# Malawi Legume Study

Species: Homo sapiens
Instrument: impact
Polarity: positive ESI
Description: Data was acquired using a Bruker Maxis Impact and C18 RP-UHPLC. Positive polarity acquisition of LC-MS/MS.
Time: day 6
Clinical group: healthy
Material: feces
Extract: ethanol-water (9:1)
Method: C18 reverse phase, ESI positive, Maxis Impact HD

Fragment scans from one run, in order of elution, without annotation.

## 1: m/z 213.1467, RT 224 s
| m/z | rel. int. |
|---|---|
| 213.1445 | 100 |
| 172.9631 | 13 |
| 144.0035 | 11 |
| 182.0340 | 11 |
| 125.9870 | 11 |
| 193.0359 | 10 |
| 83.0206 | 10 |
| 205.9331 | 9 |
| 175.0247 | 8 |
| 131.9347 | 7 |
| 132.1017 | 7 |
| 143.0435 | 5 |

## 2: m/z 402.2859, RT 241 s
| m/z | rel. int. |
|---|---|
| 402.2877 | 100 |
| 163.1475 | 24 |
| 155.1464 | 14 |
| 137.1307 | 12 |
| 263.1645 | 11 |
| 378.0071 | 11 |
| 400.2591 | 8 |
| 262.0688 | 8 |
| 74.9331 | 7 |
| 97.0958 | 7 |
| 379.0091 | 7 |
| 181.1603 | 7 |
| 193.1246 | 7 |
| 260.9489 | 6 |
| 288.9795 | 6 |
| 392.9478 | 6 |
| 184.0954 | 6 |
| 187.0992 | 6 |
| 130.0449 | 5 |
| 256.0721 | 5 |
| 81.0719 | 5 |
| 207.0134 | 5 |

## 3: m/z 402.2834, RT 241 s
| m/z | rel. int. |
|---|---|
| 402.2857 | 100 |
| 163.1529 | 17 |
| 137.1310 | 10 |
| 160.8456 | 9 |
| 341.1309 | 9 |
| 345.0982 | 8 |
| 379.0194 | 7 |
| 145.0553 | 7 |
| 292.9242 | 7 |
| 209.0064 | 6 |
| 257.0936 | 6 |
| 367.0044 | 6 |
| 365.1112 | 6 |
| 95.0105 | 6 |
| 214.9122 | 6 |
| 111.0701 | 6 |
| 253.0921 | 6 |
| 279.1505 | 6 |
| 359.2364 | 5 |
| 115.9567 | 5 |
| 138.1377 | 5 |
| 278.0134 | 5 |

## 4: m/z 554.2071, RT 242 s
| m/z | rel. int. |
|---|---|
| 299.1392 | 100 |
| 203.1410 | 20 |
| 413.2679 | 19 |
| 300.1425 | 17 |
| 449.3116 | 16 |
| 523.0054 | 14 |
| 497.2260 | 12 |
| 458.5211 | 11 |
| 256.0792 | 11 |
| 456.4610 | 11 |
| 505.7570 | 11 |
| 120.0789 | 10 |
| 124.0813 | 10 |
| 211.0783 | 10 |
| 548.7057 | 10 |
| 239.0849 | 10 |
| 240.1358 | 10 |
| 85.0275 | 9 |
| 199.0053 | 9 |
| 532.1341 | 9 |
| 239.1281 | 9 |
| 262.9911 | 9 |

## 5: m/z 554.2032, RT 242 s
| m/z | rel. int. |
|---|---|
| 299.1356 | 100 |
| 300.1444 | 23 |
| 133.0816 | 16 |
| 443.1413 | 16 |
| 301.1602 | 15 |
| 293.2417 | 14 |
| 197.0818 | 13 |
| 205.1037 | 13 |
| 415.1788 | 12 |
| 421.0648 | 12 |
| 177.0723 | 12 |
| 414.2886 | 12 |
| 198.0860 | 11 |
| 230.0845 | 11 |
| 86.0950 | 11 |
| 164.0398 | 11 |
| 211.0832 | 11 |
| 451.3030 | 11 |
| 551.4070 | 11 |
| 167.0788 | 10 |
| 470.0565 | 10 |
| 475.0848 | 10 |

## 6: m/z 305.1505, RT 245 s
| m/z | rel. int. |
|---|---|
| 305.1539 | 100 |
| 249.1829 | 20 |
| 177.0077 | 15 |
| 219.1101 | 12 |
| 238.1227 | 11 |
| 175.0521 | 10 |
| 243.1494 | 10 |
| 279.1336 | 10 |
| 283.1237 | 10 |
| 253.1401 | 10 |
| 285.0678 | 10 |
| 287.1403 | 10 |
| 291.0991 | 10 |
| 203.1008 | 9 |
| 251.0873 | 9 |
| 262.9215 | 9 |
| 274.0565 | 9 |
| 219.0733 | 8 |
| 265.1591 | 8 |
| 160.1239 | 8 |
| 195.0141 | 8 |
| 284.0881 | 8 |

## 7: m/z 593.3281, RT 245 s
| m/z | rel. int. |
|---|---|
| 343.1650 | 100 |
| 593.3314 | 71 |
| 590.3036 | 57 |
| 591.3193 | 39 |
| 344.1740 | 32 |
| 466.2219 | 17 |
| 467.2317 | 15 |
| 177.1129 | 12 |
| 527.2047 | 10 |
| 180.0971 | 10 |
| 545.2274 | 9 |
| 292.9907 | 8 |
| 317.8051 | 8 |
| 345.1686 | 8 |
| 429.2452 | 8 |
| 473.0802 | 8 |
| 164.0691 | 7 |
| 444.5079 | 7 |
| 461.5643 | 7 |
| 479.0449 | 7 |
| 89.0603 | 7 |
| 334.1862 | 7 |

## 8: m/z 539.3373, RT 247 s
| m/z | rel. int. |
|---|---|
| 484.3019 | 100 |
| 502.3163 | 78 |
| 337.2527 | 50 |
| 133.0866 | 49 |
| 485.3136 | 40 |
| 89.0580 | 38 |
| 124.0793 | 33 |
| 213.1640 | 30 |
| 209.1252 | 22 |
| 148.0638 | 20 |
| 520.3224 | 20 |
| 102.0687 | 18 |
| 254.1367 | 17 |
| 177.1088 | 16 |
| 168.1080 | 16 |
| 80.0544 | 15 |
| 319.2404 | 15 |
| 130.0494 | 14 |
| 157.1007 | 14 |
| 486.3113 | 14 |
| 227.1418 | 14 |
| 188.1027 | 13 |

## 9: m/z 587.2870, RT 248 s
| m/z | rel. int. |
|---|---|
| 343.1658 | 100 |
| 587.2809 | 52 |
| 344.1760 | 32 |
| 465.2286 | 24 |
| 464.2101 | 22 |
| 463.2073 | 17 |
| 333.1863 | 16 |
| 462.1992 | 16 |
| 331.1609 | 11 |
| 346.1940 | 11 |
| 390.1765 | 9 |
| 299.1429 | 9 |
| 466.2320 | 9 |
| 297.1176 | 9 |
| 360.2057 | 8 |
| 419.2163 | 8 |
| 330.1600 | 8 |
| 211.1229 | 7 |
| 406.2078 | 6 |
| 404.2091 | 6 |
| 316.1448 | 6 |
| 345.1710 | 6 |

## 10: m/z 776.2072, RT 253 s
| m/z | rel. int. |
|---|---|
| 177.1123 | 100 |
| 133.0855 | 83 |
| 89.0585 | 56 |
| 199.1298 | 54 |
| 124.0796 | 35 |
| 776.2025 | 35 |
| 221.1400 | 30 |
| 131.0704 | 30 |
| 87.0425 | 25 |
| 155.0973 | 25 |
| 254.1434 | 23 |
| 299.1344 | 23 |
| 168.1062 | 22 |
| 210.1232 | 22 |
| 161.1176 | 19 |
| 309.1841 | 17 |
| 117.0914 | 15 |
| 243.1559 | 14 |
| 144.0754 | 14 |
| 353.2198 | 13 |
| 277.0920 | 13 |
| 146.0831 | 13 |

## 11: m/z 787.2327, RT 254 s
| m/z | rel. int. |
|---|---|
| 133.0860 | 100 |
| 89.0599 | 65 |
| 177.1112 | 48 |
| 146.0938 | 31 |
| 265.1619 | 29 |
| 243.1537 | 22 |
| 190.1186 | 22 |
| 117.0876 | 22 |
| 87.0411 | 18 |
| 144.0804 | 17 |
| 80.0543 | 17 |
| 131.0686 | 17 |
| 175.0961 | 15 |
| 309.1737 | 13 |
| 221.1335 | 13 |
| 199.1299 | 12 |
| 113.0628 | 11 |
| 166.0919 | 11 |
| 232.1312 | 10 |
| 714.9036 | 10 |
| 222.1380 | 9 |
| 245.1293 | 9 |

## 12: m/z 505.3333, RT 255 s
| m/z | rel. int. |
|---|---|
| 505.3338 | 100 |
| 89.0600 | 4 |
| 120.0497 | 3 |
| 496.1139 | 3 |
| 155.1000 | 3 |
| 196.0692 | 3 |
| 279.2101 | 3 |
| 359.1357 | 3 |
| 203.0861 | 3 |
| 329.1509 | 3 |
| 334.1379 | 3 |
| 466.2491 | 3 |
| 80.0557 | 3 |
| 137.0678 | 3 |
| 206.0311 | 3 |
| 229.1281 | 3 |
| 304.0992 | 3 |
| 417.7213 | 3 |
| 438.7523 | 3 |
| 120.0808 | 3 |
| 202.0279 | 3 |
| 498.0262 | 3 |

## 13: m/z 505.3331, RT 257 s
| m/z | rel. int. |
|---|---|
| 505.3302 | 100 |
| 89.0586 | 15 |
| 133.0852 | 11 |
| 177.1108 | 8 |
| 232.1221 | 8 |
| 166.0911 | 7 |
| 87.0428 | 6 |
| 161.0684 | 6 |
| 168.1088 | 6 |
| 263.1472 | 6 |
| 279.8246 | 5 |
| 144.0718 | 5 |
| 276.1552 | 5 |
| 192.0982 | 5 |
| 483.6930 | 5 |
| 465.8863 | 4 |
| 196.0964 | 4 |
| 497.2872 | 4 |
| 80.0538 | 4 |
| 226.0968 | 4 |
| 264.1311 | 4 |
| 124.0796 | 4 |

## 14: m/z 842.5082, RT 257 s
| m/z | rel. int. |
|---|---|
| 133.0855 | 100 |
| 89.0602 | 55 |
| 221.1357 | 49 |
| 177.1124 | 33 |
| 117.0899 | 16 |
| 199.1233 | 14 |
| 146.0993 | 14 |
| 155.1006 | 14 |
| 175.0972 | 12 |
| 265.1689 | 12 |
| 168.1125 | 10 |
| 366.2023 | 10 |
| 161.1250 | 9 |
| 287.1737 | 9 |
| 263.1426 | 9 |
| 189.1313 | 9 |
| 234.1583 | 8 |
| 840.9872 | 8 |
| 309.2028 | 8 |
| 152.1342 | 8 |
| 766.8612 | 8 |
| 87.0419 | 7 |

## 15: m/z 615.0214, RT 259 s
| m/z | rel. int. |
|---|---|
| 89.0583 | 100 |
| 133.0849 | 97 |
| 177.1110 | 66 |
| 124.0797 | 40 |
| 146.0928 | 34 |
| 102.0670 | 31 |
| 221.1355 | 27 |
| 166.0890 | 26 |
| 87.0428 | 23 |
| 80.0536 | 22 |
| 155.0977 | 22 |
| 188.1014 | 21 |
| 210.1163 | 21 |
| 199.1236 | 19 |
| 144.0766 | 19 |
| 168.1053 | 17 |
| 117.0895 | 14 |
| 265.1617 | 13 |
| 232.1275 | 11 |
| 613.3346 | 11 |
| 243.1486 | 8 |
| 613.1730 | 7 |

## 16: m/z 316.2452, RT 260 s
| m/z | rel. int. |
|---|---|
| 316.2459 | 100 |
| 149.0564 | 43 |
| 85.0249 | 21 |
| 257.1733 | 9 |
| 150.0613 | 7 |
| 275.9534 | 6 |
| 131.0035 | 5 |
| 257.1360 | 5 |
| 291.0441 | 5 |
| 261.0313 | 5 |
| 202.1206 | 4 |
| 139.0699 | 4 |
| 299.1186 | 4 |
| 105.0360 | 4 |
| 216.1111 | 4 |
| 255.0559 | 4 |
| 304.1575 | 4 |
| 86.0289 | 4 |
| 139.1092 | 4 |
| 163.1120 | 4 |
| 314.2243 | 3 |
| 257.9327 | 3 |

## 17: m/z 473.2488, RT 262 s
| m/z | rel. int. |
|---|---|
| 357.2725 | 100 |
| 358.2776 | 32 |
| 375.2822 | 15 |
| 173.1268 | 8 |
| 133.0983 | 7 |
| 248.1635 | 6 |
| 275.1945 | 6 |
| 181.1174 | 6 |
| 175.1473 | 6 |
| 421.0280 | 6 |
| 193.9203 | 5 |
| 133.0813 | 5 |
| 89.0606 | 5 |
| 168.1057 | 5 |
| 247.1718 | 5 |
| 195.1317 | 5 |
| 164.1028 | 4 |
| 262.1221 | 4 |
| 195.0874 | 4 |
| 207.1374 | 4 |
| 392.8261 | 4 |
| 471.3033 | 4 |

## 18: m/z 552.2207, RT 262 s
| m/z | rel. int. |
|---|---|
| 89.0579 | 100 |
| 133.0832 | 91 |
| 529.2084 | 71 |
| 124.0782 | 58 |
| 413.2284 | 54 |
| 102.0660 | 53 |
| 177.1101 | 33 |
| 155.0965 | 32 |
| 146.0920 | 29 |
| 493.1807 | 26 |
| 221.1320 | 24 |
| 395.2169 | 23 |
| 117.0888 | 22 |
| 87.0417 | 21 |
| 199.1230 | 20 |
| 188.1021 | 19 |
| 530.2109 | 19 |
| 511.2036 | 18 |
| 80.0528 | 18 |
| 431.2394 | 16 |
| 168.1046 | 16 |
| 432.2477 | 15 |

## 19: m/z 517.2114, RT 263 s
| m/z | rel. int. |
|---|---|
| 142.9375 | 100 |
| 517.2039 | 62 |
| 133.0845 | 45 |
| 89.0571 | 43 |
| 177.1048 | 28 |
| 80.0535 | 22 |
| 204.7670 | 22 |
| 207.0545 | 22 |
| 174.0690 | 19 |
| 237.7270 | 19 |
| 447.2399 | 18 |
| 124.0813 | 17 |
| 511.0126 | 17 |
| 353.1890 | 14 |
| 285.1544 | 13 |
| 470.9065 | 13 |
| 323.9493 | 13 |
| 298.1612 | 12 |
| 247.1240 | 12 |
| 271.1228 | 12 |
| 273.1425 | 12 |
| 314.6666 | 11 |

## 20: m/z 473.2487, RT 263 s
| m/z | rel. int. |
|---|---|
| 357.2714 | 100 |
| 358.2678 | 22 |
| 275.2078 | 14 |
| 155.0991 | 13 |
| 177.1245 | 9 |
| 207.1372 | 9 |
| 149.1302 | 9 |
| 191.1374 | 8 |
| 133.0974 | 7 |
| 133.0804 | 7 |
| 375.2827 | 7 |
| 125.0483 | 6 |
| 159.1102 | 6 |
| 204.8091 | 6 |
| 216.1829 | 6 |
| 80.0536 | 6 |
| 241.1870 | 6 |
| 300.9292 | 6 |
| 183.1060 | 6 |
| 370.1945 | 6 |
| 128.0604 | 6 |
| 89.0573 | 5 |

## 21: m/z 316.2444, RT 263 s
| m/z | rel. int. |
|---|---|
| 316.2424 | 100 |
| 85.0246 | 33 |
| 149.0564 | 33 |
| 257.1772 | 15 |
| 304.1445 | 9 |
| 314.2550 | 8 |
| 77.0400 | 8 |
| 305.0959 | 8 |
| 232.9340 | 8 |
| 293.0478 | 8 |
| 135.1140 | 7 |
| 95.0477 | 7 |
| 257.1219 | 6 |
| 233.0247 | 6 |
| 177.1640 | 5 |
| 291.1030 | 5 |
| 205.0843 | 5 |
| 238.1036 | 5 |
| 125.0780 | 5 |
| 302.0910 | 5 |
| 146.9904 | 5 |
| 147.0422 | 5 |

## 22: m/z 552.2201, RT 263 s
| m/z | rel. int. |
|---|---|
| 529.2056 | 100 |
| 413.2323 | 44 |
| 493.1857 | 36 |
| 177.1084 | 28 |
| 89.0578 | 28 |
| 133.0842 | 27 |
| 431.2416 | 24 |
| 511.1902 | 23 |
| 102.0642 | 21 |
| 530.2065 | 20 |
| 395.2168 | 17 |
| 512.1998 | 15 |
| 414.2337 | 14 |
| 87.0432 | 11 |
| 80.0532 | 10 |
| 449.2472 | 10 |
| 199.1210 | 9 |
| 243.1536 | 9 |
| 168.1039 | 9 |
| 531.2020 | 9 |
| 155.0948 | 8 |
| 175.0910 | 8 |

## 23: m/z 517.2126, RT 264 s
| m/z | rel. int. |
|---|---|
| 142.9367 | 100 |
| 89.0574 | 73 |
| 133.0826 | 59 |
| 517.2122 | 53 |
| 146.0906 | 35 |
| 174.0720 | 33 |
| 177.1119 | 32 |
| 124.0798 | 26 |
| 102.0642 | 20 |
| 213.1522 | 17 |
| 199.1248 | 15 |
| 117.0834 | 15 |
| 144.0729 | 14 |
| 221.1112 | 14 |
| 286.1288 | 13 |
| 238.8815 | 13 |
| 330.1945 | 13 |
| 163.0343 | 12 |
| 232.1236 | 12 |
| 431.4809 | 12 |
| 144.9297 | 12 |
| 352.0698 | 12 |

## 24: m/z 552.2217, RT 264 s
| m/z | rel. int. |
|---|---|
| 529.2059 | 100 |
| 413.2288 | 60 |
| 511.2010 | 32 |
| 493.1885 | 25 |
| 431.2420 | 23 |
| 133.0851 | 19 |
| 530.2084 | 18 |
| 395.2191 | 17 |
| 89.0583 | 16 |
| 414.2304 | 15 |
| 177.1086 | 12 |
| 80.0538 | 11 |
| 199.1216 | 10 |
| 531.2089 | 10 |
| 552.2229 | 10 |
| 269.1021 | 8 |
| 494.1890 | 8 |
| 146.0922 | 8 |
| 283.1166 | 7 |
| 124.0782 | 6 |
| 155.0968 | 6 |
| 347.0450 | 6 |

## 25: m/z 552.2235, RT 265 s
| m/z | rel. int. |
|---|---|
| 529.2062 | 100 |
| 413.2303 | 50 |
| 511.1992 | 39 |
| 133.0846 | 31 |
| 493.1826 | 21 |
| 395.2140 | 19 |
| 530.2169 | 17 |
| 80.0532 | 16 |
| 124.0783 | 16 |
| 89.0570 | 15 |
| 431.2413 | 14 |
| 531.2057 | 12 |
| 177.1098 | 11 |
| 146.0910 | 9 |
| 512.2035 | 9 |
| 221.1376 | 8 |
| 414.2312 | 7 |
| 493.1405 | 7 |
| 144.0757 | 6 |
| 433.2454 | 6 |
| 188.0983 | 6 |
| 251.0784 | 5 |

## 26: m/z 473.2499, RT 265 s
| m/z | rel. int. |
|---|---|
| 357.2745 | 100 |
| 358.2763 | 36 |
| 375.2784 | 24 |
| 289.2198 | 10 |
| 89.0566 | 8 |
| 147.1166 | 7 |
| 376.2818 | 7 |
| 470.3135 | 7 |
| 321.2632 | 7 |
| 95.0817 | 6 |
| 261.1770 | 5 |
| 145.0927 | 5 |
| 86.0132 | 5 |
| 414.5001 | 5 |
| 419.2837 | 5 |
| 456.9981 | 5 |
| 125.0853 | 5 |
| 159.1180 | 5 |
| 163.1449 | 5 |
| 177.1218 | 5 |
| 357.2101 | 5 |
| 265.1440 | 4 |

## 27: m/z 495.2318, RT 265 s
| m/z | rel. int. |
|---|---|
| 397.2668 | 100 |
| 398.2738 | 29 |
| 350.1201 | 11 |
| 221.1207 | 10 |
| 177.1075 | 9 |
| 377.0685 | 9 |
| 321.2528 | 9 |
| 170.0773 | 8 |
| 295.2006 | 8 |
| 432.0269 | 8 |
| 357.2715 | 8 |
| 451.2456 | 8 |
| 89.0595 | 8 |
| 197.1523 | 8 |
| 289.1812 | 8 |
| 399.2680 | 8 |
| 440.3246 | 8 |
| 495.2323 | 8 |
| 133.1045 | 7 |
| 223.0759 | 7 |
| 268.8921 | 7 |
| 87.0402 | 7 |

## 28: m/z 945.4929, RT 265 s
| m/z | rel. int. |
|---|---|
| 357.2726 | 100 |
| 358.2768 | 41 |
| 811.5081 | 15 |
| 149.1274 | 13 |
| 247.1671 | 9 |
| 474.2765 | 9 |
| 339.2648 | 9 |
| 768.9633 | 8 |
| 567.1948 | 7 |
| 163.1425 | 7 |
| 357.2236 | 7 |
| 397.0636 | 6 |
| 820.5579 | 6 |
| 941.8036 | 6 |
| 942.0245 | 6 |
| 444.2207 | 6 |
| 544.2307 | 6 |
| 714.5393 | 6 |
| 211.1413 | 6 |
| 800.3574 | 6 |
| 275.1934 | 5 |
| 295.1352 | 5 |

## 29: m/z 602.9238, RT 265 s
| m/z | rel. int. |
|---|---|
| 89.0574 | 100 |
| 133.0826 | 79 |
| 124.0793 | 69 |
| 177.1093 | 54 |
| 102.0647 | 50 |
| 146.0910 | 32 |
| 265.1630 | 22 |
| 168.1040 | 17 |
| 190.1180 | 17 |
| 155.0969 | 16 |
| 243.1474 | 16 |
| 188.1013 | 15 |
| 221.1339 | 15 |
| 199.1232 | 14 |
| 357.2894 | 12 |
| 309.1637 | 12 |
| 210.1142 | 11 |
| 299.1299 | 11 |
| 131.0669 | 10 |
| 208.7973 | 10 |
| 569.3231 | 10 |
| 588.8429 | 9 |

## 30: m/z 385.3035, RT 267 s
| m/z | rel. int. |
|---|---|
| 385.3049 | 100 |
| 213.1633 | 15 |
| 253.1938 | 13 |
| 129.0876 | 13 |
| 255.2047 | 13 |
| 227.1731 | 13 |
| 147.1153 | 12 |
| 173.1298 | 12 |
| 215.1758 | 11 |
| 199.1448 | 10 |
| 169.0979 | 10 |
| 163.1482 | 9 |
| 93.0643 | 9 |
| 83.0823 | 8 |
| 145.0989 | 7 |
| 383.2495 | 7 |
| 349.2762 | 7 |
| 113.0927 | 7 |
| 118.0735 | 7 |
| 133.0993 | 7 |
| 341.0307 | 6 |
| 368.2979 | 6 |

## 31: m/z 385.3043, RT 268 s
| m/z | rel. int. |
|---|---|
| 385.3035 | 100 |
| 227.1739 | 15 |
| 81.0701 | 15 |
| 109.0991 | 14 |
| 349.2823 | 12 |
| 156.0898 | 11 |
| 367.2949 | 10 |
| 255.2051 | 10 |
| 159.1128 | 9 |
| 215.1737 | 9 |
| 320.7238 | 9 |
| 145.1034 | 9 |
| 281.2302 | 8 |
| 319.1216 | 8 |
| 281.0810 | 7 |
| 84.0433 | 7 |
| 163.1480 | 7 |
| 240.1882 | 7 |
| 254.2001 | 7 |
| 85.0263 | 7 |
| 134.1082 | 6 |
| 229.1931 | 6 |

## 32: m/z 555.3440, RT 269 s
| m/z | rel. int. |
|---|---|
| 373.2672 | 100 |
| 355.2567 | 97 |
| 356.2622 | 34 |
| 374.2721 | 33 |
| 529.2079 | 23 |
| 391.2745 | 14 |
| 413.2260 | 12 |
| 512.2015 | 11 |
| 530.2114 | 10 |
| 261.1814 | 9 |
| 432.2478 | 9 |
| 89.0593 | 8 |
| 227.1376 | 8 |
| 531.2078 | 8 |
| 255.2139 | 7 |
| 414.2336 | 7 |
| 133.0858 | 7 |
| 102.0643 | 7 |
| 427.3014 | 6 |
| 273.1788 | 6 |
| 145.0999 | 6 |
| 337.2538 | 6 |

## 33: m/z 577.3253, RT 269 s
| m/z | rel. int. |
|---|---|
| 577.3225 | 100 |
| 133.0815 | 12 |
| 146.0938 | 11 |
| 124.0791 | 10 |
| 89.0593 | 8 |
| 164.8518 | 5 |
| 238.0825 | 5 |
| 164.9164 | 5 |
| 303.1677 | 5 |
| 553.2036 | 5 |
| 161.0598 | 4 |
| 190.1138 | 4 |
| 572.8845 | 4 |
| 168.0801 | 4 |
| 249.1778 | 4 |
| 487.0450 | 4 |
| 140.0606 | 4 |
| 147.1136 | 4 |
| 175.0838 | 4 |
| 431.6639 | 4 |
| 575.7455 | 4 |
| 149.1594 | 4 |

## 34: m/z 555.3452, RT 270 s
| m/z | rel. int. |
|---|---|
| 355.2580 | 100 |
| 373.2683 | 85 |
| 356.2622 | 49 |
| 413.2282 | 35 |
| 374.2719 | 31 |
| 529.2074 | 29 |
| 227.1750 | 17 |
| 159.1135 | 16 |
| 493.1799 | 13 |
| 173.1363 | 12 |
| 431.2359 | 11 |
| 511.2040 | 11 |
| 243.1488 | 10 |
| 135.1146 | 10 |
| 209.1284 | 10 |
| 391.2748 | 10 |
| 396.2263 | 10 |
| 254.1945 | 9 |
| 199.1462 | 9 |
| 409.0379 | 9 |
| 292.1325 | 8 |
| 185.1286 | 8 |

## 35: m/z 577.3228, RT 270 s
| m/z | rel. int. |
|---|---|
| 577.3288 | 100 |
| 89.0611 | 27 |
| 133.0812 | 16 |
| 432.2633 | 14 |
| 431.2621 | 12 |
| 140.0650 | 12 |
| 225.1181 | 10 |
| 230.0518 | 10 |
| 273.9372 | 10 |
| 146.0927 | 10 |
| 129.0474 | 10 |
| 138.9841 | 10 |
| 167.0917 | 10 |
| 557.2989 | 10 |
| 322.7805 | 9 |
| 567.3743 | 9 |
| 203.0661 | 9 |
| 318.6562 | 9 |
| 168.1017 | 8 |
| 330.2140 | 8 |
| 381.1220 | 8 |
| 517.1657 | 8 |

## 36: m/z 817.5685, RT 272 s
| m/z | rel. int. |
|---|---|
| 355.2578 | 100 |
| 373.2677 | 56 |
| 356.2611 | 25 |
| 817.5707 | 19 |
| 374.2715 | 16 |
| 799.5601 | 5 |
| 391.2773 | 4 |
| 337.2471 | 4 |
| 213.1602 | 4 |
| 245.1499 | 4 |
| 800.5602 | 4 |
| 357.2656 | 4 |
| 199.1445 | 3 |
| 247.1651 | 2 |
| 227.1763 | 2 |

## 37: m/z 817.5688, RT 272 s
| m/z | rel. int. |
|---|---|
| 355.2571 | 100 |
| 373.2674 | 72 |
| 817.5686 | 30 |
| 356.2603 | 26 |
| 374.2708 | 19 |
| 799.5574 | 9 |
| 391.2770 | 6 |
| 800.5624 | 5 |
| 337.2470 | 4 |
| 213.1603 | 4 |
| 357.2639 | 4 |
| 245.1494 | 3 |
| 781.5500 | 2 |
| 199.1449 | 2 |
| 375.2732 | 2 |
| 247.1653 | 2 |
| 159.1141 | 2 |

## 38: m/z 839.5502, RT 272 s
| m/z | rel. int. |
|---|---|
| 431.2693 | 100 |
| 432.2730 | 26 |
| 839.5513 | 19 |
| 355.2573 | 11 |
| 449.2789 | 7 |
| 356.2606 | 6 |
| 373.2674 | 5 |
| 433.2765 | 4 |
| 632.4013 | 4 |
| 465.2446 | 4 |
| 632.9022 | 4 |
| 374.2700 | 3 |
| 447.2337 | 2 |

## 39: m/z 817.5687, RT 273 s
| m/z | rel. int. |
|---|---|
| 355.2571 | 100 |
| 373.2674 | 75 |
| 817.5693 | 31 |
| 356.2608 | 26 |
| 374.2704 | 20 |
| 799.5581 | 10 |
| 391.2776 | 7 |
| 800.5627 | 5 |
| 213.1598 | 4 |
| 337.2467 | 4 |
| 245.1494 | 4 |
| 357.2632 | 3 |
| 375.2735 | 3 |
| 199.1450 | 2 |
| 781.5477 | 2 |
| 247.1643 | 2 |

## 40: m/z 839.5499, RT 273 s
| m/z | rel. int. |
|---|---|
| 431.2697 | 100 |
| 432.2731 | 27 |
| 839.5508 | 24 |
| 355.2568 | 11 |
| 449.2796 | 7 |
| 632.4031 | 6 |
| 356.2602 | 6 |
| 373.2668 | 5 |
| 433.2759 | 4 |
| 632.9058 | 4 |
| 465.2438 | 4 |
| 374.2691 | 3 |
| 447.2342 | 2 |
| 633.4058 | 2 |

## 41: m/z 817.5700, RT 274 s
| m/z | rel. int. |
|---|---|
| 355.2573 | 100 |
| 373.2677 | 61 |
| 356.2606 | 27 |
| 817.5693 | 23 |
| 374.2712 | 17 |
| 799.5589 | 7 |
| 391.2779 | 5 |
| 800.5612 | 4 |
| 245.1497 | 4 |
| 337.2458 | 4 |
| 213.1599 | 4 |
| 357.2639 | 3 |
| 199.1447 | 2 |
| 375.2727 | 2 |
| 247.1653 | 2 |

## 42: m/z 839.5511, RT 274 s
| m/z | rel. int. |
|---|---|
| 431.2698 | 100 |
| 432.2739 | 27 |
| 839.5519 | 24 |
| 355.2568 | 12 |
| 449.2785 | 6 |
| 356.2609 | 6 |
| 632.4037 | 6 |
| 373.2679 | 4 |
| 632.9053 | 4 |
| 374.2695 | 3 |
| 433.2737 | 3 |
| 465.2435 | 3 |
| 818.5707 | 2 |
| 450.2820 | 2 |

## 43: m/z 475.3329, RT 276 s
| m/z | rel. int. |
|---|---|
| 475.3310 | 100 |
| 465.2485 | 33 |
| 437.2648 | 15 |
| 356.2616 | 15 |
| 355.2565 | 14 |
| 431.2704 | 10 |
| 473.3175 | 9 |
| 430.2558 | 8 |
| 199.1407 | 7 |
| 272.8289 | 6 |
| 447.2396 | 6 |
| 161.0971 | 6 |
| 219.1397 | 6 |
| 116.9491 | 6 |
| 185.1268 | 6 |
| 466.2436 | 6 |
| 393.2729 | 6 |
| 419.7531 | 6 |
| 423.1487 | 6 |
| 473.2737 | 6 |
| 155.0735 | 5 |
| 230.0734 | 5 |

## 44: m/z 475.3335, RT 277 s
| m/z | rel. int. |
|---|---|
| 475.3312 | 100 |
| 437.2671 | 14 |
| 431.2727 | 14 |
| 149.1274 | 13 |
| 431.7206 | 13 |
| 190.0754 | 12 |
| 419.1727 | 12 |
| 346.1681 | 10 |
| 473.2930 | 10 |
| 237.1823 | 10 |
| 269.1274 | 10 |
| 410.1495 | 10 |
| 459.2195 | 10 |
| 105.0725 | 9 |
| 430.2392 | 9 |
| 120.0678 | 9 |
| 138.0510 | 9 |
| 285.1271 | 9 |
| 365.0490 | 9 |
| 420.0124 | 9 |
| 463.1826 | 9 |
| 80.0528 | 9 |

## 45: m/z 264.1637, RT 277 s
| m/z | rel. int. |
|---|---|
| 233.1268 | 100 |
| 242.1311 | 83 |
| 224.1209 | 54 |
| 196.0946 | 22 |
| 170.0748 | 15 |
| 142.0517 | 12 |
| 228.1392 | 11 |
| 169.0668 | 11 |
| 215.7651 | 11 |
| 175.1124 | 10 |
| 165.0913 | 10 |
| 190.0831 | 9 |
| 187.0863 | 9 |
| 251.0918 | 9 |
| 145.0979 | 9 |
| 107.0839 | 8 |
| 210.1322 | 8 |
| 237.1433 | 8 |
| 183.1138 | 8 |
| 178.0902 | 8 |
| 185.0061 | 8 |
| 203.0957 | 8 |

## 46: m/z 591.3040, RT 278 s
| m/z | rel. int. |
|---|---|
| 343.1603 | 100 |
| 589.2906 | 51 |
| 180.0988 | 43 |
| 301.1516 | 32 |
| 344.1626 | 28 |
| 181.1040 | 21 |
| 303.1663 | 17 |
| 302.1514 | 15 |
| 588.2746 | 12 |
| 591.2994 | 12 |
| 87.0399 | 11 |
| 463.2078 | 11 |
| 133.0855 | 10 |
| 467.2216 | 10 |
| 395.2158 | 9 |
| 464.2010 | 9 |
| 177.1054 | 9 |
| 465.2132 | 8 |
| 466.2167 | 8 |
| 265.1344 | 8 |
| 589.2292 | 7 |
| 175.1059 | 7 |

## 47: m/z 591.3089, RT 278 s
| m/z | rel. int. |
|---|---|
| 180.0992 | 100 |
| 343.1601 | 70 |
| 301.1485 | 53 |
| 303.1642 | 50 |
| 591.3116 | 39 |
| 589.2972 | 34 |
| 468.2437 | 24 |
| 344.1659 | 18 |
| 133.0837 | 16 |
| 164.0661 | 15 |
| 466.2224 | 13 |
| 302.1537 | 11 |
| 467.2244 | 10 |
| 181.1047 | 9 |
| 304.1704 | 9 |
| 166.0845 | 8 |
| 283.1709 | 7 |
| 146.0925 | 7 |
| 87.0415 | 7 |
| 211.1239 | 7 |
| 413.2286 | 6 |
| 265.1288 | 6 |

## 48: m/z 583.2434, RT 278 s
| m/z | rel. int. |
|---|---|
| 583.2451 | 100 |
| 297.1213 | 79 |
| 102.0664 | 26 |
| 133.0840 | 23 |
| 239.1136 | 19 |
| 89.0554 | 17 |
| 299.1277 | 16 |
| 462.2010 | 16 |
| 288.1914 | 14 |
| 241.9226 | 14 |
| 251.1139 | 13 |
| 271.1028 | 12 |
| 229.1004 | 12 |
| 211.0776 | 12 |
| 238.0992 | 11 |
| 435.1615 | 11 |
| 298.1219 | 11 |
| 210.1099 | 10 |
| 337.0803 | 10 |
| 362.8438 | 10 |
| 371.1506 | 10 |
| 479.3390 | 10 |

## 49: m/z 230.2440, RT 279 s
| m/z | rel. int. |
|---|---|
| 230.2449 | 100 |
| 166.0783 | 13 |
| 194.0880 | 13 |
| 195.0308 | 11 |
| 172.9483 | 8 |
| 117.0699 | 7 |

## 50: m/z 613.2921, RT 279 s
| m/z | rel. int. |
|---|---|
| 613.2911 | 100 |
| 202.0805 | 44 |
| 313.1493 | 41 |
| 413.2303 | 25 |
| 311.1317 | 23 |
| 325.1447 | 19 |
| 511.1888 | 14 |
| 490.2144 | 14 |
| 337.0932 | 13 |
| 493.1810 | 13 |
| 213.9672 | 12 |
| 383.3264 | 12 |
| 611.2601 | 12 |
| 488.2067 | 11 |
| 552.2227 | 10 |
| 529.2044 | 10 |
| 365.3203 | 9 |
| 253.1900 | 9 |
| 315.1546 | 9 |
| 401.3280 | 9 |
| 367.1692 | 8 |
| 177.0511 | 8 |

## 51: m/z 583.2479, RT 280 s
| m/z | rel. int. |
|---|---|
| 583.2479 | 100 |
| 297.1191 | 58 |
| 299.1360 | 18 |
| 142.9363 | 17 |
| 360.1947 | 14 |
| 462.1981 | 13 |
| 463.2066 | 12 |
| 301.1530 | 11 |
| 464.2115 | 11 |
| 271.1005 | 11 |
| 221.1371 | 11 |
| 177.1088 | 10 |
| 555.2528 | 10 |
| 344.1743 | 10 |
| 199.0177 | 10 |
| 404.1988 | 9 |
| 401.7664 | 9 |
| 490.9027 | 9 |
| 298.1263 | 9 |
| 192.0685 | 9 |
| 346.1936 | 8 |
| 250.8192 | 8 |

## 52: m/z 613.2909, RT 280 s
| m/z | rel. int. |
|---|---|
| 613.2896 | 100 |
| 202.0821 | 73 |
| 311.1328 | 50 |
| 413.2292 | 25 |
| 611.2801 | 20 |
| 313.1486 | 20 |
| 323.1385 | 17 |
| 511.1936 | 17 |
| 314.1514 | 14 |
| 303.1620 | 13 |
| 180.0994 | 12 |
| 325.1477 | 12 |
| 395.2184 | 12 |
| 154.9288 | 11 |
| 490.2224 | 11 |
| 597.2483 | 9 |
| 188.0651 | 8 |
| 190.9531 | 8 |
| 124.0791 | 8 |
| 366.1421 | 8 |
| 431.2345 | 8 |
| 313.1062 | 8 |

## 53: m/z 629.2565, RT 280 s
| m/z | rel. int. |
|---|---|
| 629.2515 | 100 |
| 401.1260 | 34 |
| 347.1194 | 34 |
| 399.1160 | 27 |
| 363.1140 | 26 |
| 133.0834 | 23 |
| 627.2553 | 19 |
| 177.1134 | 18 |
| 181.1030 | 18 |
| 506.1857 | 17 |
| 224.0593 | 16 |
| 345.1035 | 15 |
| 365.1314 | 15 |
| 301.1507 | 14 |
| 377.1343 | 14 |
| 240.0462 | 14 |
| 329.1107 | 14 |
| 560.1353 | 14 |
| 254.0681 | 13 |
| 295.1487 | 13 |
| 144.0688 | 11 |
| 272.9125 | 11 |

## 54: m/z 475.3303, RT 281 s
| m/z | rel. int. |
|---|---|
| 475.3314 | 100 |
| 316.1268 | 7 |
| 348.0070 | 6 |
| 179.0338 | 6 |
| 254.0606 | 6 |
| 284.0425 | 6 |
| 473.3040 | 6 |
| 435.9977 | 6 |
| 294.1336 | 6 |
| 367.3342 | 5 |
| 125.0775 | 5 |
| 348.3351 | 5 |
| 470.9626 | 5 |
| 167.0506 | 5 |
| 408.0531 | 5 |
| 358.1544 | 5 |
| 368.1625 | 5 |
| 457.2902 | 5 |
| 369.7003 | 5 |
| 375.2843 | 5 |
| 406.1510 | 5 |
| 464.2140 | 5 |

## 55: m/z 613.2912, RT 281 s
| m/z | rel. int. |
|---|---|
| 613.2901 | 100 |
| 511.1958 | 31 |
| 202.0814 | 29 |
| 383.3239 | 25 |
| 311.1299 | 22 |
| 325.1496 | 17 |
| 313.1493 | 16 |
| 323.1312 | 15 |
| 611.2786 | 14 |
| 529.2020 | 14 |
| 395.2185 | 13 |
| 490.2223 | 12 |
| 366.1419 | 8 |
| 326.1562 | 7 |
| 384.3367 | 7 |
| 172.9412 | 7 |
| 303.1606 | 7 |
| 180.1021 | 7 |
| 559.3495 | 7 |
| 89.0596 | 7 |
| 493.1937 | 7 |
| 493.2167 | 7 |

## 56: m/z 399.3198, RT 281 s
| m/z | rel. int. |
|---|---|
| 381.3068 | 100 |
| 399.3197 | 47 |
| 383.2914 | 35 |
| 382.3121 | 29 |
| 397.2450 | 24 |
| 213.1613 | 22 |
| 255.2079 | 14 |
| 119.0839 | 14 |
| 225.1293 | 13 |
| 301.1484 | 13 |
| 145.0991 | 12 |
| 281.2263 | 12 |
| 347.2549 | 12 |
| 253.1959 | 11 |
| 147.1120 | 10 |
| 350.8500 | 10 |
| 190.1584 | 10 |
| 394.1651 | 10 |
| 169.0507 | 9 |
| 179.1722 | 9 |
| 237.1532 | 9 |
| 161.1301 | 8 |

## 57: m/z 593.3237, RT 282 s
| m/z | rel. int. |
|---|---|
| 180.0990 | 100 |
| 303.1649 | 98 |
| 301.1492 | 48 |
| 468.2427 | 33 |
| 591.3065 | 23 |
| 343.1615 | 19 |
| 304.1662 | 18 |
| 302.1536 | 14 |
| 344.1648 | 12 |
| 593.3279 | 10 |
| 466.2267 | 10 |
| 181.1030 | 10 |
| 469.2443 | 7 |
| 164.0682 | 5 |
| 467.2339 | 4 |
| 305.1694 | 4 |
| 122.0562 | 4 |
| 345.1713 | 4 |
| 590.3003 | 4 |
| 303.1194 | 3 |
| 138.0890 | 3 |
| 413.2254 | 2 |

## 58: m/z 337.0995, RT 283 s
| m/z | rel. int. |
|---|---|
| 337.0979 | 100 |
| 315.1345 | 9 |
| 258.0612 | 8 |
| 180.1002 | 6 |
| 320.1605 | 5 |
| 156.0576 | 4 |
| 196.0584 | 4 |
| 301.1479 | 4 |
| 89.0599 | 4 |
| 161.0558 | 3 |
| 296.1580 | 3 |
| 106.0601 | 3 |
| 203.1024 | 3 |
| 272.1298 | 3 |
| 122.9155 | 3 |
| 200.9954 | 3 |
| 222.0476 | 3 |
| 221.9904 | 3 |
| 316.1333 | 3 |
| 143.9942 | 3 |
| 181.0821 | 3 |
| 218.8975 | 2 |

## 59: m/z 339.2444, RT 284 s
| m/z | rel. int. |
|---|---|
| 337.0991 | 100 |
| 339.2446 | 67 |
| 319.1151 | 6 |
| 135.1094 | 5 |
| 144.0657 | 5 |
| 237.1175 | 4 |
| 86.0316 | 4 |
| 189.0033 | 4 |
| 337.2664 | 4 |
| 160.9874 | 4 |
| 171.0384 | 4 |
| 234.0775 | 4 |
| 167.0711 | 4 |
| 198.0194 | 4 |
| 289.1532 | 4 |
| 113.0559 | 3 |
| 226.0905 | 3 |
| 320.1682 | 3 |
| 85.0266 | 3 |
| 133.0634 | 3 |
| 214.0711 | 3 |
| 335.6973 | 3 |

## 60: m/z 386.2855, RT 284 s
| m/z | rel. int. |
|---|---|
| 386.2871 | 100 |
| 95.0843 | 15 |
| 85.0283 | 11 |
| 183.1693 | 8 |
| 109.0993 | 6 |
| 178.1331 | 4 |
| 369.6811 | 4 |
| 334.1684 | 4 |
| 384.2650 | 4 |
| 214.9224 | 3 |
| 282.1042 | 3 |
| 96.0863 | 3 |
| 243.1916 | 3 |
| 160.0585 | 3 |
| 167.9762 | 3 |
| 255.0877 | 3 |
| 194.0107 | 3 |
| 327.2090 | 3 |
| 345.0404 | 3 |
| 361.2554 | 3 |
| 83.0841 | 3 |
| 108.9590 | 3 |

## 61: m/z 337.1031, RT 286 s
| m/z | rel. int. |
|---|---|
| 337.0990 | 100 |
| 307.1025 | 8 |
| 234.9675 | 5 |
| 176.9910 | 5 |
| 268.0082 | 5 |
| 274.0160 | 5 |
| 245.1354 | 4 |
| 303.1611 | 4 |
| 304.1078 | 4 |
| 248.1223 | 4 |
| 297.0159 | 4 |
| 96.9373 | 4 |
| 149.1316 | 4 |
| 162.0711 | 4 |
| 185.9902 | 4 |
| 326.1216 | 4 |
| 219.0207 | 4 |
| 180.1049 | 3 |
| 174.0161 | 3 |
| 212.0323 | 3 |
| 310.1466 | 3 |
| 168.1329 | 3 |

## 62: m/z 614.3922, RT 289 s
| m/z | rel. int. |
|---|---|
| 383.3251 | 100 |
| 127.1099 | 27 |
| 141.0198 | 21 |
| 365.3136 | 16 |
| 177.0368 | 16 |
| 384.3377 | 15 |
| 215.1797 | 14 |
| 541.3456 | 13 |
| 413.2242 | 11 |
| 511.1830 | 11 |
| 493.1866 | 10 |
| 401.3377 | 10 |
| 431.2280 | 10 |
| 172.9401 | 9 |
| 213.9644 | 9 |
| 222.8922 | 9 |
| 366.3314 | 9 |
| 207.0488 | 9 |
| 137.1259 | 8 |
| 274.1262 | 8 |
| 257.7969 | 8 |
| 529.2005 | 8 |

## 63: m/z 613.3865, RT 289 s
| m/z | rel. int. |
|---|---|
| 383.3260 | 100 |
| 365.3146 | 22 |
| 401.3365 | 17 |
| 384.3302 | 17 |
| 141.0156 | 14 |
| 201.1576 | 12 |
| 366.3190 | 11 |
| 577.3590 | 9 |
| 255.2029 | 8 |
| 121.0972 | 6 |
| 560.3600 | 6 |
| 559.3531 | 6 |
| 541.3398 | 6 |
| 133.0879 | 6 |
| 159.0277 | 5 |
| 511.1995 | 5 |
| 149.1309 | 5 |
| 241.1948 | 4 |
| 385.3317 | 4 |
| 493.1850 | 4 |
| 80.0542 | 3 |
| 161.1327 | 3 |
